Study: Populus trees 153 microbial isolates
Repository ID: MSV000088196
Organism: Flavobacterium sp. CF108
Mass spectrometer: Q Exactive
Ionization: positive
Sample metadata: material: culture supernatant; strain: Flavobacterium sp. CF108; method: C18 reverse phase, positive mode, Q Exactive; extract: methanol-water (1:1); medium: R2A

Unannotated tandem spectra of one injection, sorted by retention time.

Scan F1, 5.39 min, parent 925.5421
(120.0809 999)
(185.1287 272)
(203.1393 241)
(221.1288 286)
(233.1652 560)
(249.1238 621)
(261.1602 884)
(267.1496 286)
(280.1659 355)
(295.1446 863)
(298.1765 455)
(314.1503 238)
(332.1613 568)
(332.1972 597)
(378.1819 629)
(396.1924 838)
(400.2236 233)
(408.2289 729)
(479.2295 385)
(479.2658 336)
(491.2663 463)
(562.3032 390)
(574.3035 369)
(592.3130 434)
(645.3409 279)
(663.3508 231)
(705.3978 314)
(758.4239 309)

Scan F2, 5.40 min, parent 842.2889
(215.1031 71)
(252.0197 83)
(253.0275 149)
(270.0302 90)
(271.0381 77)
(286.0251 62)
(288.0408 103)
(304.0357 170)
(308.0459 289)
(311.0696 154)
(314.0201 122)
(315.0277 67)
(354.0516 212)
(355.0592 246)
(370.0464 999)
(371.0498 100)
(380.0310 58)
(383.2548 74)
(388.0571 562)
(389.0601 58)
(398.0414 97)
(411.0731 108)
(418.0311 70)
(439.1895 129)
(442.0311 176)
(460.0417 226)
(686.2833 331)
(687.2860 79)

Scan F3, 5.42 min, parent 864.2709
(265.0797 150)
(293.0200 135)
(309.2521 74)
(337.0100 271)
(359.0309 64)
(375.0260 90)
(376.0332 103)
(377.0413 272)
(389.2420 469)
(390.2447 64)
(392.0279 95)
(393.0353 61)
(395.0519 140)
(403.0208 82)
(405.2369 583)
(406.2407 87)
(407.2525 999)
(408.2553 162)
(410.0381 123)
(421.0310 64)
(433.2321 107)
(459.1570 86)
(460.1638 75)
(461.1715 584)
(462.1766 104)
(750.2764 66)
(803.2791 66)
(864.2712 954)

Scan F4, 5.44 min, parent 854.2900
(215.1027 80)
(227.0480 63)
(252.0193 100)
(253.0275 166)
(270.0303 103)
(271.0377 99)
(286.0257 70)
(288.0406 130)
(304.0356 161)
(308.0458 282)
(311.0692 149)
(314.0202 111)
(315.0278 62)
(354.0515 263)
(355.0590 249)
(370.0464 999)
(371.0496 101)
(388.0569 513)
(395.2545 108)
(398.0411 82)
(411.0733 109)
(418.0297 64)
(442.0313 196)
(451.1895 158)
(460.0417 239)
(467.1847 254)
(698.2833 245)
(699.2838 69)

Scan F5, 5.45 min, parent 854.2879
(227.0484 95)
(252.0197 103)
(253.0274 140)
(270.0300 85)
(271.0382 102)
(280.0510 71)
(286.0256 115)
(288.0412 118)
(304.0357 140)
(308.0460 278)
(311.0701 177)
(314.0200 121)
(354.0509 190)
(355.0587 270)
(370.0464 999)
(371.0497 103)
(388.0569 521)
(395.2556 147)
(398.0407 94)
(400.0197 64)
(411.0732 140)
(442.0318 178)
(451.1894 160)
(460.0417 232)
(467.1846 288)
(698.2829 280)
(699.2847 79)
(854.2888 68)

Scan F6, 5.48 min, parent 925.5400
(120.0809 999)
(185.1288 236)
(221.1289 223)
(233.1652 461)
(249.1240 512)
(261.1601 744)
(267.1494 246)
(280.1658 288)
(295.1447 790)
(298.1765 408)
(332.1614 435)
(332.1970 468)
(363.2066 200)
(378.1819 508)
(396.1925 858)
(400.2237 197)
(408.2288 652)
(479.2294 265)
(479.2654 220)
(491.2663 340)
(509.2772 207)
(562.3032 347)
(574.3033 289)
(592.3143 334)
(645.3401 250)
(663.3503 226)
(705.3978 249)
(758.4254 220)

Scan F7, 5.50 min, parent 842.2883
(215.1031 78)
(252.0198 76)
(253.0275 142)
(270.0302 92)
(271.0381 92)
(286.0249 69)
(288.0408 116)
(304.0358 162)
(308.0460 281)
(311.0698 139)
(314.0201 120)
(354.0518 195)
(355.0592 226)
(365.2443 56)
(370.0466 999)
(371.0496 95)
(380.0312 66)
(383.2546 76)
(388.0572 480)
(398.0415 84)
(411.0731 101)
(418.0310 67)
(439.1901 119)
(442.0313 163)
(460.0420 225)
(686.2836 292)
(687.2855 76)
(842.2895 56)

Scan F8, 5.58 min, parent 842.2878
(227.0488 62)
(252.0197 66)
(253.0276 107)
(270.0304 87)
(271.0380 103)
(288.0403 136)
(304.0365 185)
(308.0463 288)
(311.0696 131)
(314.0199 90)
(331.0226 58)
(332.0292 56)
(354.0519 198)
(355.0594 216)
(365.2448 54)
(370.0466 999)
(371.0490 66)
(383.2555 63)
(388.0571 485)
(398.0418 104)
(411.0727 89)
(437.1750 56)
(439.1898 127)
(442.0318 142)
(455.1848 67)
(460.0421 173)
(686.2825 313)
(842.2899 90)

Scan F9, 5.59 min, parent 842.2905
(215.1035 62)
(225.0322 61)
(252.0195 52)
(253.0276 106)
(271.0379 64)
(286.0251 65)
(288.0412 73)
(304.0359 194)
(308.0461 201)
(311.0691 125)
(314.0198 61)
(332.0306 61)
(336.0414 46)
(354.0524 178)
(355.0592 204)
(365.2439 54)
(370.0463 999)
(371.0494 65)
(380.0303 74)
(383.2544 46)
(388.0572 545)
(389.0592 54)
(411.0733 107)
(439.1899 137)
(442.0313 135)
(460.0417 242)
(686.2830 273)
(842.2872 51)

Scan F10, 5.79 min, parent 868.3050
(215.1032 108)
(252.0194 83)
(253.0280 165)
(270.0303 94)
(271.0376 85)
(288.0406 103)
(297.0175 72)
(304.0359 222)
(308.0457 268)
(311.0695 152)
(314.0201 105)
(315.0275 77)
(354.0514 256)
(355.0594 213)
(370.0462 999)
(371.0490 110)
(380.0308 72)
(388.0570 637)
(398.0412 132)
(409.2706 103)
(411.0724 111)
(418.0307 86)
(442.0314 190)
(460.0414 209)
(465.2065 153)
(481.2000 272)
(712.2982 260)
(713.3022 84)

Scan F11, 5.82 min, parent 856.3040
(215.1030 63)
(252.0195 90)
(253.0274 150)
(270.0302 82)
(271.0379 83)
(286.0251 74)
(288.0407 109)
(297.0170 53)
(304.0356 169)
(308.0457 274)
(311.0693 139)
(314.0200 114)
(315.0276 67)
(354.0515 195)
(355.0592 221)
(370.0463 999)
(371.0493 95)
(380.0307 52)
(388.0569 520)
(397.2702 76)
(398.0412 89)
(411.0729 105)
(442.0310 156)
(453.2055 127)
(460.0417 229)
(700.2986 294)
(701.3013 67)
(856.3057 53)

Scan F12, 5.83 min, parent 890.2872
(265.0801 147)
(275.0089 63)
(293.0198 167)
(337.0097 328)
(349.1008 62)
(359.0307 81)
(376.0328 65)
(377.0419 263)
(392.0277 141)
(395.0523 138)
(410.0390 189)
(415.2576 449)
(416.2618 105)
(421.0312 75)
(431.2520 639)
(432.2568 84)
(433.2680 999)
(434.2712 165)
(449.2631 150)
(459.2474 168)
(485.1701 109)
(486.1805 101)
(487.1874 443)
(488.1921 68)
(503.1821 75)
(829.2922 80)
(872.2767 62)
(890.2869 922)

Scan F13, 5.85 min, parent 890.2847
(253.9961 58)
(265.0795 95)
(293.0201 114)
(335.2678 71)
(337.0102 275)
(359.0309 66)
(375.0259 102)
(376.0331 116)
(377.0411 251)
(392.0280 145)
(395.0522 151)
(403.0207 81)
(410.0391 109)
(415.2575 371)
(431.2523 514)
(432.2558 82)
(433.2682 999)
(434.2716 122)
(449.2627 95)
(459.2478 100)
(469.1767 61)
(485.1715 87)
(486.1787 58)
(487.1873 508)
(488.1889 70)
(776.2914 65)
(829.2903 90)
(890.2874 783)

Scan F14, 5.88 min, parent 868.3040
(215.1030 84)
(227.0480 75)
(252.0196 104)
(253.0274 159)
(270.0301 105)
(271.0380 101)
(286.0248 75)
(288.0406 123)
(304.0357 198)
(308.0458 280)
(311.0695 160)
(314.0200 131)
(315.0276 89)
(354.0515 263)
(355.0592 258)
(370.0463 999)
(371.0496 82)
(388.0569 654)
(398.0414 103)
(409.2704 93)
(411.0726 143)
(418.0309 69)
(442.0308 170)
(460.0418 248)
(465.2048 127)
(481.2001 265)
(712.2991 288)
(713.3018 69)

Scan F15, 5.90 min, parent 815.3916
(100.0758 150)
(197.0923 84)
(198.0763 39)
(215.1031 654)
(278.2483 88)
(293.2592 36)
(391.2599 343)
(392.2627 49)
(409.2703 999)
(410.2738 118)

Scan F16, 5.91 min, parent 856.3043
(215.1030 75)
(252.0197 74)
(253.0275 142)
(270.0301 109)
(271.0380 86)
(286.0252 59)
(288.0406 110)
(297.0172 51)
(304.0357 190)
(308.0459 274)
(311.0695 160)
(314.0200 120)
(315.0278 68)
(354.0516 205)
(355.0591 238)
(370.0463 999)
(371.0497 82)
(380.0306 60)
(388.0569 578)
(397.2706 65)
(398.0414 90)
(411.0728 126)
(418.0309 78)
(442.0311 171)
(453.2052 148)
(460.0416 233)
(700.2990 320)
(701.3015 63)

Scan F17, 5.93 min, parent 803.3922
(100.0759 251)
(168.0655 43)
(180.0658 63)
(197.0923 164)
(198.0763 125)
(200.2012 35)
(212.2014 37)
(215.1030 918)
(216.1066 49)
(266.2484 193)
(281.2593 63)
(299.2700 31)
(325.1038 31)
(335.0891 53)
(379.2599 614)
(380.2636 82)
(397.2704 999)
(398.2738 117)

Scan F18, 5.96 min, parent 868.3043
(215.1030 67)
(227.0482 66)
(252.0191 77)
(253.0277 158)
(270.0303 79)
(271.0380 118)
(286.0248 67)
(288.0409 123)
(304.0359 230)
(308.0461 327)
(311.0694 187)
(314.0201 131)
(354.0518 215)
(355.0593 236)
(370.0465 999)
(371.0496 94)
(388.0572 651)
(389.0602 72)
(398.0421 110)
(409.2704 102)
(411.0735 159)
(418.0315 82)
(442.0312 195)
(460.0421 283)
(465.2054 139)
(481.2002 263)
(712.2986 259)
(713.3027 82)

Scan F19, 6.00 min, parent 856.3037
(215.1029 74)
(253.0270 121)
(270.0301 85)
(271.0377 84)
(280.0507 65)
(286.0241 55)
(288.0407 137)
(304.0361 203)
(308.0462 340)
(311.0695 147)
(314.0203 79)
(336.0409 59)
(353.0432 55)
(354.0521 238)
(355.0595 266)
(370.0465 999)
(370.0696 54)
(371.0488 80)
(388.0569 556)
(397.2702 110)
(398.0414 109)
(411.0728 111)
(442.0316 147)
(453.2056 77)
(460.0415 243)
(700.2994 347)
(701.3011 61)
(856.3060 61)

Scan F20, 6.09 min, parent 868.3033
(215.1032 67)
(225.0327 74)
(252.0198 91)
(253.0273 167)
(270.0304 127)
(271.0380 91)
(288.0405 125)
(297.0175 73)
(304.0355 213)
(308.0460 320)
(311.0696 152)
(314.0196 98)
(315.0282 86)
(354.0512 253)
(355.0592 232)
(370.0463 999)
(371.0500 129)
(388.0570 689)
(389.0598 93)
(398.0409 118)
(409.2702 73)
(411.0732 145)
(442.0313 176)
(460.0419 236)
(465.2055 106)
(481.2008 114)
(712.2982 315)
(713.3016 70)

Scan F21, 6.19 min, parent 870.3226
(215.1033 75)
(227.0480 81)
(252.0193 63)
(253.0275 156)
(270.0303 88)
(271.0380 63)
(280.0512 64)
(288.0408 115)
(304.0358 168)
(308.0461 280)
(311.0694 149)
(314.0203 97)
(315.0285 90)
(354.0518 247)
(355.0594 248)
(370.0465 999)
(371.0497 97)
(380.0307 75)
(388.0571 624)
(398.0419 79)
(411.0735 142)
(411.2866 78)
(418.0313 78)
(442.0314 173)
(460.0417 293)
(467.2214 134)
(714.3142 315)
(870.3204 79)

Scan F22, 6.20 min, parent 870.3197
(215.1031 79)
(252.0197 82)
(253.0275 161)
(270.0302 104)
(271.0381 87)
(286.0247 71)
(288.0408 120)
(304.0357 192)
(308.0459 299)
(311.0695 173)
(314.0201 125)
(315.0277 70)
(354.0516 220)
(355.0593 273)
(370.0465 999)
(371.0497 94)
(388.0570 629)
(389.0609 61)
(398.0411 91)
(411.0730 142)
(411.2861 69)
(418.0309 58)
(442.0313 167)
(460.0419 289)
(467.2208 111)
(714.3144 335)
(715.3179 84)
(870.3192 65)

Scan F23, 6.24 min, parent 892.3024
(265.0798 119)
(293.0204 98)
(337.0101 285)
(337.2827 77)
(353.0048 53)
(359.0311 86)
(375.0254 82)
(376.0330 114)
(377.0410 232)
(392.0292 128)
(395.0524 144)
(403.0204 77)
(410.0389 120)
(417.2729 383)
(418.2763 58)
(421.0313 58)
(433.2683 601)
(434.2720 108)
(435.2839 999)
(436.2869 134)
(451.2781 58)
(461.2628 105)
(487.1879 96)
(488.1923 56)
(489.2031 494)
(490.2073 95)
(831.3092 89)
(892.3030 933)

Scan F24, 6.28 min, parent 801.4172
(100.0758 73)
(181.0973 73)
(182.0815 215)
(197.0924 39)
(198.0763 33)
(199.1080 293)
(215.1031 231)
(280.2642 138)
(377.2810 54)
(393.2756 151)
(395.2912 999)
(396.2943 147)
(411.2862 173)
(412.2895 39)

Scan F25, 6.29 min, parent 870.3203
(215.1031 79)
(252.0197 75)
(253.0275 171)
(270.0302 103)
(271.0382 82)
(286.0250 68)
(288.0408 115)
(304.0357 203)
(308.0459 294)
(311.0695 168)
(314.0201 150)
(315.0275 75)
(354.0516 216)
(355.0593 252)
(370.0465 999)
(371.0498 94)
(380.0308 69)
(388.0571 624)
(398.0414 103)
(400.0206 58)
(411.0729 98)
(411.2862 59)
(418.0312 87)
(442.0313 162)
(460.0419 246)
(467.2210 131)
(714.3146 307)
(715.3176 81)

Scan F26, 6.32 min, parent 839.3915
(123.0808 39)
(215.1034 61)
(255.0954 359)
(297.1060 36)
(411.2857 107)
(429.1124 939)
(430.1147 107)
(433.2678 837)
(434.2712 134)
(451.2770 69)
(517.2651 30)
(607.2849 999)
(608.2870 163)
(839.3912 460)

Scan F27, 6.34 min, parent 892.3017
(253.9964 58)
(265.0806 132)
(293.0202 86)
(337.0100 278)
(337.2839 63)
(359.0311 73)
(375.0256 87)
(376.0338 62)
(377.0408 240)
(392.0282 116)
(393.0360 66)
(395.0532 106)
(410.0397 126)
(417.2730 377)
(421.0314 73)
(433.2679 518)
(434.2715 71)
(435.2839 999)
(436.0186 54)
(436.2880 108)
(461.2626 91)
(487.1884 69)
(488.1953 77)
(489.2034 495)
(490.2054 55)
(778.3070 76)
(831.3110 60)
(892.3026 895)

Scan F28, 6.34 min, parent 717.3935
(100.0758 342)
(123.0804 40)
(168.0659 30)
(180.0658 57)
(197.0923 197)
(198.0765 122)
(214.2168 62)
(215.1031 977)
(216.1068 49)
(280.2641 208)
(295.2751 30)
(311.2691 41)
(313.2857 42)
(393.2753 493)
(394.2788 82)
(411.2861 999)
(412.2901 150)

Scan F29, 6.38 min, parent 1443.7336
(129.0551 32)
(178.8540 24)
(187.0607 55)
(217.1075 118)
(281.2521 23)
(297.1301 29)
(373.3495 29)
(391.0359 24)
(424.8411 27)
(449.4114 28)
(464.4768 31)
(481.3701 34)
(499.3792 41)
(501.3884 37)
(517.3931 49)
(518.3938 44)
(519.3958 35)
(535.4011 65)
(536.4052 81)
(537.4092 59)
(835.3440 33)
(1028.2738 29)
(1297.6849 44)
(1443.7363 999)

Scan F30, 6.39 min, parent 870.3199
(215.1032 94)
(252.0197 87)
(253.0275 165)
(270.0303 80)
(271.0381 98)
(286.0253 69)
(288.0408 116)
(304.0357 183)
(308.0459 317)
(311.0697 158)
(314.0202 101)
(315.0279 71)
(354.0518 238)
(355.0592 262)
(370.0464 999)
(371.0500 95)
(380.0312 68)
(388.0570 645)
(398.0414 109)
(411.0731 155)
(411.2866 72)
(418.0314 77)
(442.0315 170)
(460.0420 275)
(467.2212 122)
(714.3146 328)
(715.3174 66)
(870.3207 65)

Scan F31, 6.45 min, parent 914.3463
(215.1028 86)
(253.0271 152)
(270.0305 73)
(271.0383 101)
(284.0454 82)
(286.0251 99)
(288.0404 112)
(304.0358 189)
(308.0458 246)
(311.0692 202)
(313.0481 215)
(314.0197 106)
(328.0356 138)
(354.0508 334)
(355.0593 314)
(370.0462 999)
(371.0505 137)
(388.0565 633)
(398.0405 83)
(411.0738 156)
(419.2910 85)
(437.3017 210)
(442.0314 160)
(455.3128 91)
(460.0428 299)
(526.2357 225)
(527.2410 139)
(758.3398 116)

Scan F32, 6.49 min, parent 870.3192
(215.1035 95)
(227.0484 76)
(253.0275 156)
(256.0511 74)
(270.0301 127)
(271.0380 100)
(280.0504 77)
(288.0411 117)
(304.0355 188)
(308.0455 235)
(311.0699 154)
(314.0200 138)
(315.0277 90)
(354.0519 240)
(355.0596 264)
(370.0467 999)
(371.0500 105)
(388.0570 705)
(393.2744 89)
(398.0413 143)
(400.0200 65)
(411.0752 187)
(418.0323 69)
(442.0315 168)
(460.0423 247)
(467.2204 173)
(714.3138 316)
(715.3182 69)

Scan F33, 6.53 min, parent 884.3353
(215.1028 109)
(252.0194 82)
(253.0278 123)
(270.0301 118)
(271.0380 85)
(280.0511 105)
(288.0406 186)
(304.0361 236)
(308.0457 279)
(311.0691 152)
(314.0201 129)
(315.0273 100)
(332.0306 66)
(354.0516 189)
(355.0594 288)
(370.0465 999)
(371.0501 136)
(380.0304 86)
(388.0573 564)
(398.0417 106)
(411.0730 211)
(418.0318 106)
(425.3012 101)
(442.0314 194)
(460.0433 215)
(481.2369 123)
(710.3182 78)
(728.3306 300)

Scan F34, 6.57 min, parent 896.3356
(215.1032 76)
(252.0196 86)
(253.0275 152)
(270.0301 81)
(271.0379 83)
(280.0511 56)
(286.0251 62)
(288.0407 126)
(304.0357 203)
(308.0459 309)
(311.0698 143)
(314.0202 118)
(354.0519 223)
(355.0592 240)
(370.0464 999)
(371.0494 95)
(388.0571 551)
(389.0605 54)
(398.0416 104)
(411.0728 138)
(418.0315 58)
(437.3021 54)
(442.0314 161)
(460.0420 235)
(493.2365 136)
(509.2313 242)
(740.3299 243)
(741.3316 57)

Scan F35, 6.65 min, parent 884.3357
(215.1030 76)
(252.0196 75)
(253.0274 151)
(270.0301 97)
(271.0381 96)
(280.0509 55)
(286.0251 68)
(288.0406 108)
(304.0356 179)
(308.0458 282)
(311.0694 154)
(314.0201 125)
(315.0275 73)
(354.0515 238)
(355.0591 263)
(370.0463 999)
(371.0497 119)
(380.0307 66)
(388.0569 585)
(398.0411 92)
(411.0729 143)
(418.0310 75)
(425.3018 65)
(442.0310 160)
(460.0418 277)
(481.2365 113)
(728.3301 309)
(729.3333 85)

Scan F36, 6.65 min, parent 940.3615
(215.1030 74)
(252.0194 76)
(253.0272 138)
(270.0300 85)
(271.0379 122)
(284.0458 108)
(286.0255 74)
(288.0406 125)
(304.0357 197)
(308.0459 268)
(311.0700 141)
(313.0486 203)
(314.0207 108)
(315.0281 73)
(328.0360 73)
(354.0517 256)
(355.0593 227)
(370.0466 999)
(371.0493 112)
(388.0571 593)
(398.0410 82)
(411.0730 135)
(442.0316 158)
(460.0418 289)
(463.3173 144)
(552.2495 144)
(553.2575 170)
(784.3557 106)

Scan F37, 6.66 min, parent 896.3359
(215.1030 63)
(252.0192 78)
(253.0276 171)
(270.0302 96)
(271.0378 83)
(288.0407 128)
(304.0357 147)
(308.0459 312)
(311.0694 119)
(312.1621 59)
(314.0200 109)
(315.0284 62)
(332.0314 59)
(354.0515 194)
(355.0602 212)
(370.0465 999)
(371.0501 109)
(388.0570 629)
(389.0590 68)
(398.0422 70)
(411.0731 128)
(418.0312 69)
(437.3013 78)
(442.0320 127)
(460.0414 243)
(493.2366 121)
(509.2313 244)
(740.3303 254)

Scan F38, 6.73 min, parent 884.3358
(215.1031 81)
(252.0198 76)
(253.0275 158)
(270.0300 94)
(271.0381 90)
(280.0509 55)
(286.0252 67)
(288.0408 116)
(304.0357 187)
(308.0459 300)
(311.0698 174)
(314.0200 146)
(315.0280 76)
(354.0517 211)
(355.0592 259)
(370.0465 999)
(371.0497 85)
(380.0308 55)
(388.0571 558)
(398.0414 100)
(411.0730 161)
(418.0315 77)
(442.0309 145)
(460.0418 253)
(481.2370 120)
(728.3302 306)
(729.3326 77)
(884.3370 54)

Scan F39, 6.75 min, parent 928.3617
(215.1030 82)
(252.0193 72)
(253.0275 139)
(270.0302 83)
(271.0379 115)
(284.0458 82)
(286.0252 76)
(288.0408 108)
(304.0356 206)
(308.0458 281)
(311.0695 147)
(313.0485 174)
(314.0199 126)
(315.0277 81)
(328.0357 104)
(354.0516 260)
(355.0591 276)
(370.0464 999)
(371.0499 103)
(388.0569 599)
(398.0413 92)
(411.0728 174)
(442.0309 163)
(451.3174 178)
(460.0417 295)
(540.2498 221)
(541.2565 134)
(772.3558 116)

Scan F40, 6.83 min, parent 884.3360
(215.1029 94)
(252.0198 78)
(253.0270 144)
(270.0302 82)
(271.0383 125)
(288.0408 105)
(304.0358 166)
(308.0458 299)
(311.0698 123)
(314.0203 107)
(315.0273 94)
(331.0226 64)
(332.0300 65)
(354.0523 184)
(355.0594 215)
(370.0465 999)
(371.0520 62)
(380.0298 73)
(388.0570 646)
(398.0429 109)
(411.0730 144)
(418.0313 64)
(425.3013 76)
(442.0319 216)
(460.0413 266)
(481.2375 135)
(728.3300 283)
(729.3312 75)

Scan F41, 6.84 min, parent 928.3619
(215.1030 64)
(253.0274 144)
(270.0304 85)
(271.0382 114)
(284.0458 73)
(286.0255 65)
(288.0410 108)
(304.0359 205)
(308.0460 232)
(311.0697 131)
(313.0486 170)
(314.0202 107)
(328.0358 100)
(354.0518 262)
(355.0591 222)
(370.0465 999)
(371.0501 86)
(388.0570 508)
(398.0411 68)
(411.0733 148)
(418.0309 61)
(442.0314 137)
(451.3175 145)
(460.0417 234)
(469.3273 73)
(540.2500 213)
(541.2568 101)
(772.3560 105)

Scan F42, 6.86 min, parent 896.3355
(215.1033 62)
(252.0197 82)
(253.0274 136)
(270.0305 83)
(271.0382 87)
(286.0252 84)
(288.0408 96)
(304.0358 160)
(308.0458 275)
(311.0698 159)
(314.0201 152)
(315.0277 77)
(354.0517 214)
(355.0594 224)
(370.0464 999)
(371.0500 98)
(380.0312 72)
(388.0571 611)
(398.0416 89)
(411.0733 136)
(418.0307 64)
(419.2903 65)
(437.3022 88)
(442.0310 158)
(460.0422 208)
(493.2364 111)
(740.3305 327)
(741.3339 66)

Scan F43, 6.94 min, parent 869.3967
(215.1032 42)
(341.0930 342)
(359.1036 999)
(360.1077 82)
(369.0873 36)
(382.1200 116)
(413.0781 169)
(431.0888 194)
(695.3835 47)
(713.3923 80)

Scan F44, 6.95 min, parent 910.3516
(215.1030 105)
(252.0191 107)
(253.0274 177)
(255.0427 58)
(270.0300 59)
(271.0381 105)
(286.0249 61)
(288.0407 101)
(304.0358 195)
(308.0460 305)
(311.0700 154)
(314.0211 118)
(315.0274 76)
(331.0229 63)
(332.0303 57)
(354.0517 188)
(355.0590 212)
(370.0464 999)
(371.0493 124)
(388.0571 657)
(398.0415 86)
(411.0731 198)
(418.0318 82)
(442.0311 167)
(460.0415 220)
(507.2516 111)
(523.2475 219)
(754.3456 262)

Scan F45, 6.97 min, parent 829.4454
(100.0759 47)
(181.0975 76)
(182.0816 218)
(199.1080 297)
(215.1031 160)
(308.2954 141)
(405.3120 62)
(421.3070 81)
(423.3225 999)
(424.3260 170)
(439.3174 131)

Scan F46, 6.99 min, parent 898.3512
(215.1031 76)
(252.0197 77)
(253.0274 141)
(270.0302 89)
(271.0381 91)
(286.0251 61)
(288.0407 106)
(304.0357 176)
(308.0459 271)
(311.0695 138)
(314.0199 125)
(315.0277 72)
(354.0516 207)
(355.0591 232)
(370.0464 999)
(371.0496 102)
(380.0306 54)
(388.0570 559)
(389.0600 54)
(398.0414 92)
(411.0729 78)
(418.0312 63)
(442.0312 154)
(460.0417 250)
(495.2523 117)
(742.3457 274)
(743.3483 74)
(898.3505 59)

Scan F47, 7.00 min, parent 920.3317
(265.0798 135)
(293.0204 130)
(337.0098 243)
(359.0310 66)
(365.3143 72)
(375.0260 78)
(376.0338 86)
(377.0414 261)
(392.0284 131)
(395.0517 121)
(403.0217 59)
(410.0388 129)
(421.0311 64)
(445.3044 400)
(446.3092 61)
(461.2993 574)
(462.3030 106)
(463.3152 969)
(464.3188 138)
(489.2946 120)
(499.2239 62)
(515.2188 94)
(516.2233 73)
(517.2339 483)
(518.2381 68)
(806.3349 71)
(859.3394 72)
(920.3341 999)

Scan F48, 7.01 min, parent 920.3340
(265.0797 233)
(293.0204 85)
(310.0227 65)
(337.0092 256)
(359.0307 83)
(365.3155 76)
(375.0259 80)
(376.0338 110)
(377.0414 343)
(392.0286 117)
(395.0533 141)
(410.0396 106)
(421.0310 78)
(436.0194 77)
(445.3045 518)
(461.2995 603)
(462.3029 117)
(463.3151 974)
(464.3194 183)
(489.2946 162)
(515.2186 128)
(516.2273 67)
(517.2344 568)
(518.2385 111)
(700.2858 67)
(764.3300 63)
(806.3364 77)
(920.3339 999)

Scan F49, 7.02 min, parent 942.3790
(215.1031 68)
(252.0196 71)
(253.0275 122)
(270.0302 94)
(271.0381 124)
(284.0458 80)
(286.0251 65)
(288.0407 109)
(304.0358 185)
(308.0459 273)
(311.0696 140)
(313.0487 166)
(314.0199 122)
(328.0356 96)
(354.0519 236)
(355.0592 261)
(370.0465 999)
(371.0503 98)
(388.0571 528)
(398.0416 89)
(411.0731 168)
(418.0312 69)
(442.0310 148)
(460.0418 268)
(465.3333 174)
(554.2660 175)
(555.2725 138)
(786.3718 91)

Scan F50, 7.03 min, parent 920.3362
(265.0804 198)
(293.0203 96)
(308.0460 109)
(337.0099 280)
(347.3039 87)
(355.0591 107)
(370.0460 363)
(375.0261 97)
(376.0337 113)
(377.0416 281)
(388.0583 152)
(392.0285 133)
(395.0526 92)
(403.0215 97)
(410.0398 131)
(442.0315 83)
(445.3047 426)
(460.0422 172)
(461.2993 713)
(462.3039 100)
(463.3154 999)
(464.3181 186)
(489.2931 122)
(515.2190 110)
(516.2250 105)
(517.2339 619)
(806.3378 81)
(920.3341 993)

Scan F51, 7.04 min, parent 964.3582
(263.1010 149)
(265.0796 95)
(279.0959 115)
(281.1113 118)
(293.0195 90)
(333.0154 50)
(334.0228 50)
(335.0305 272)
(337.0103 150)
(349.1013 164)
(359.0314 60)
(376.0331 97)
(377.0418 165)
(392.0284 115)
(393.0355 49)
(395.0519 89)
(410.0395 103)
(489.3312 123)
(505.3259 344)
(506.3302 61)
(507.3411 554)
(508.3453 72)
(561.2604 110)
(676.1301 59)
(738.1326 74)
(850.3626 54)
(903.3705 48)
(964.3599 999)
